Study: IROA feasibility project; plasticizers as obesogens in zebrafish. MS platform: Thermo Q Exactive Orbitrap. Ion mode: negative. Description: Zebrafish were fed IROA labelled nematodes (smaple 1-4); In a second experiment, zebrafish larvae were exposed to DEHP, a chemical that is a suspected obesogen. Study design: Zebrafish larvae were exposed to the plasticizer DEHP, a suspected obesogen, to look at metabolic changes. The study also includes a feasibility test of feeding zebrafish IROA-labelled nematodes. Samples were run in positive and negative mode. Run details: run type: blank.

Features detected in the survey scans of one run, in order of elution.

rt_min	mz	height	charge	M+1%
4.47	231.931	5.1e3	-	-
4.47	171.910	5.0e3	-	-
4.47	308.930	4.7e3	-	-
4.48	198.894	9.8e3	-	-
4.48	248.960	9.7e3	-	-
4.48	148.954	1.1e4	-	-
4.49	113.989	1.6e4	-	-
4.49	176.961	5.6e3	-	-
4.49	140.986	1.0e4	-	-
4.50	328.907	1.1e4	-	-
4.50	330.923	5.0e3	-	-
4.51	340.938	5.3e3	-	-
4.51	302.898	5.3e3	-	-
4.52	180.900	8.8e3	-	-
4.52	232.914	5.6e3	-	-
4.53	158.978	1.8e4	-	-
4.53	146.946	1.7e4	-	-
4.53	152.978	1.5e4	-	-
4.53	138.965	1.2e4	-	-
4.53	121.030	1.1e4	-	-
4.53	150.962	1.0e4	-	-
4.53	178.977	5.5e3	-	-
4.53	166.924	4.9e3	-	-
4.53	320.886	4.9e3	-	-
4.53	306.944	4.8e3	-	-
4.54	132.868	5.2e3	-	-
4.54	231.932	5.0e3	-	-
4.54	88.901	3.3e4	-	-
4.55	231.978	7.5e3	-	-
4.55	157.979	4.9e3	-	-
4.56	94.980	4.5e3	-	-
4.56	278.980	1.2e4	-	-
4.56	98.024	8.8e3	-	-
4.56	115.015	5.3e3	-	-
4.57	100.985	9.5e3	-	-
4.57	340.937	9.3e3	-	-
4.57	224.963	1.3e4	-	-
4.57	446.900	5.0e3	-	-
4.58	89.024	1.6e4	-	-
4.58	118.015	1.5e4	-	-
4.58	144.976	9.3e3	-	-
4.58	133.014	5.6e3	-	-
4.58	440.886	5.2e3	-	-
4.59	146.946	1.2e4	-	-
4.59	208.947	1.1e4	-	-
4.59	320.887	4.9e3	-	-
4.60	222.947	8.9e3	-	-
4.60	222.936	8.0e3	-	-
4.60	78.958	1.1e4	-	-
4.61	328.907	1.1e4	-	-
4.61	180.900	9.5e3	-	-
4.62	374.912	9.9e3	-	-
4.62	103.003	5.3e3	-	-
4.62	91.006	5.2e3	-	-
4.62	162.839	1.3e4	-	-
4.62	260.897	4.5e3	-	-
4.63	258.916	8.6e3	-	-
4.63	198.894	8.4e3	-	-
4.63	231.895	4.9e3	-	-
4.64	132.868	5.3e3	-	-
4.64	94.980	4.5e3	-	-
4.64	298.916	4.8e3	-	-
4.65	246.971	4.7e3	-	-
4.65	254.884	8.8e3	-	-
4.65	166.924	8.2e3	-	-
4.65	352.931	5.6e3	-	-
4.66	238.877	1.0e4	-	-
4.66	231.978	4.9e3	-	-
4.66	263.939	5.3e3	-	-
4.67	232.914	4.8e3	-	-
4.67	286.933	4.7e3	-	-
4.67	308.915	5.4e3	-	-
4.67	440.884	4.6e3	-	-
4.68	102.949	1.2e4	-	-
4.68	178.957	8.3e3	-	-
4.68	93.008	1.7e4	-	-
4.68	88.901	3.1e4	-	-
4.68	208.917	8.0e3	-	-
4.69	224.963	1.2e4	-	-
4.70	92.007	3.0e4	-	-
4.70	146.946	1.2e4	-	-
4.70	222.936	4.6e3	-	-
4.70	150.963	5.4e3	-	-
4.71	84.009	1.6e4	-	-
4.71	260.897	4.9e3	-	-
4.71	98.024	4.7e3	-	-
4.71	246.971	5.3e3	-	-
4.73	118.015	1.2e4	-	-
4.73	320.886	5.4e3	-	-
4.73	100.988	3.1e4	-	-
4.73	184.970	4.5e3	-	-
4.73	330.923	9.3e3	-	-
4.73	220.949	4.7e3	-	-
4.74	146.946	9.3e3	-	-
4.75	310.932	5.6e3	-	-
4.75	374.912	5.5e3	-	-
4.75	215.010	9.2e3	-	-
4.75	219.893	8.4e3	-	-
4.75	222.936	8.5e3	-	-
4.75	178.977	6.1e3	-	-
4.76	440.885	5.3e3	-	-
4.76	111.973	8.8e3	-	-
4.76	146.946	8.7e3	-	-
4.77	256.955	1.2e4	-	-
4.77	259.876	1.5e4	-	-
4.77	232.914	5.0e3	-	-
4.77	175.959	1.8e4	-	-
4.77	156.963	5.4e3	-	-
4.77	306.944	4.8e3	-	-
4.78	121.030	1.1e4	-	-
4.78	258.916	8.9e3	-	-
4.78	254.885	9.9e3	-	-
4.79	178.958	5.1e3	-	-
4.79	340.937	9.7e3	-	-
4.80	114.019	4.6e3	-	-
4.80	310.932	5.1e3	-	-
4.80	133.014	8.0e3	-	-
4.81	304.914	1.2e4	-	-
4.81	328.907	9.9e3	-	-
4.82	246.970	4.9e3	-	-
4.82	312.895	1.4e4	-	-
4.82	88.901	3.1e4	-	-
4.82	146.946	1.0e4	-	-
4.82	144.976	9.1e3	-	-
4.84	330.923	5.9e3	-	-
4.84	320.885	5.7e3	-	-
4.84	238.891	1.4e4	-	-
4.85	216.929	3.2e4	-	-
4.85	158.978	1.9e4	-	-
4.85	164.957	1.7e4	-	-
4.85	146.946	1.5e4	-	-
4.85	176.961	1.3e4	-	-
4.85	138.965	1.2e4	-	-
4.85	152.978	1.1e4	-	-
4.85	256.901	9.8e3	-	-
4.85	178.977	9.2e3	-	-
4.85	222.936	8.7e3	-	-
4.85	216.939	7.0e3	-	-
4.85	103.003	5.7e3	-	-
4.85	184.970	4.9e3	-	-
4.85	352.931	4.7e3	-	-
4.85	132.030	4.7e3	-	-
4.85	246.944	1.2e4	-	-
4.85	180.900	9.8e3	-	-
4.85	308.915	4.8e3	-	-
4.85	229.963	4.6e3	-	-
4.87	100.988	3.2e4	-	-
4.87	170.942	1.1e4	-	-
4.87	258.916	8.7e3	-	-
4.88	92.007	3.1e4	-	-
4.88	198.894	5.3e3	-	-
4.88	118.015	1.3e4	-	-
4.89	80.974	2.1e4	-	-
4.89	219.893	5.1e3	-	-
4.89	248.961	9.4e3	-	-
4.89	310.931	4.6e3	-	-
4.91	178.884	1.1e4	-	-
4.91	286.933	4.5e3	-	-
4.92	198.894	5.9e3	-	-
4.92	440.886	4.9e3	-	-
4.93	146.946	1.3e4	-	-
4.93	104.953	9.1e3	-	-
4.93	328.907	5.6e3	-	-
4.93	114.019	5.2e3	-	-
4.93	208.947	4.9e3	-	-
4.94	92.007	3.2e4	-	-
4.94	98.024	5.3e3	-	-
4.94	260.897	4.6e3	-	-
4.94	100.985	1.1e4	-	-
4.94	132.868	4.5e3	-	-
4.94	352.931	5.2e3	-	-
4.95	162.839	9.0e3	-	-
4.95	231.978	4.8e3	-	-
4.96	150.962	1.2e4	-	-
4.96	88.899	3.2e4	-	-
4.97	374.913	8.9e3	-	-
4.97	424.921	1.6e4	-	-
4.97	198.894	1.0e4	-	-
4.98	88.901	2.9e4	-	-
4.98	334.921	2.6e4	-	-
4.98	254.884	8.8e3	-	-
5.00	178.977	5.7e3	-	-
5.01	146.946	1.0e4	-	-
5.01	98.024	5.7e3	-	-
5.01	248.960	1.2e4	-	-
5.01	121.030	5.9e3	-	-
5.01	180.999	4.8e3	-	-
5.02	144.944	4.8e3	-	-
5.02	118.987	1.4e4	-	-
5.02	232.914	4.8e3	-	-
5.03	92.007	2.7e4	-	-
5.03	166.924	5.6e3	-	-
5.03	144.923	1.7e4	-	-
5.03	208.947	5.5e3	-	-
5.04	118.992	7.6e3	-	-
5.04	100.985	7.6e3	-	-
5.04	306.944	4.8e3	-	-
5.04	146.946	1.2e4	-	-
5.04	132.995	1.1e4	-	-
5.04	219.893	4.8e3	-	-
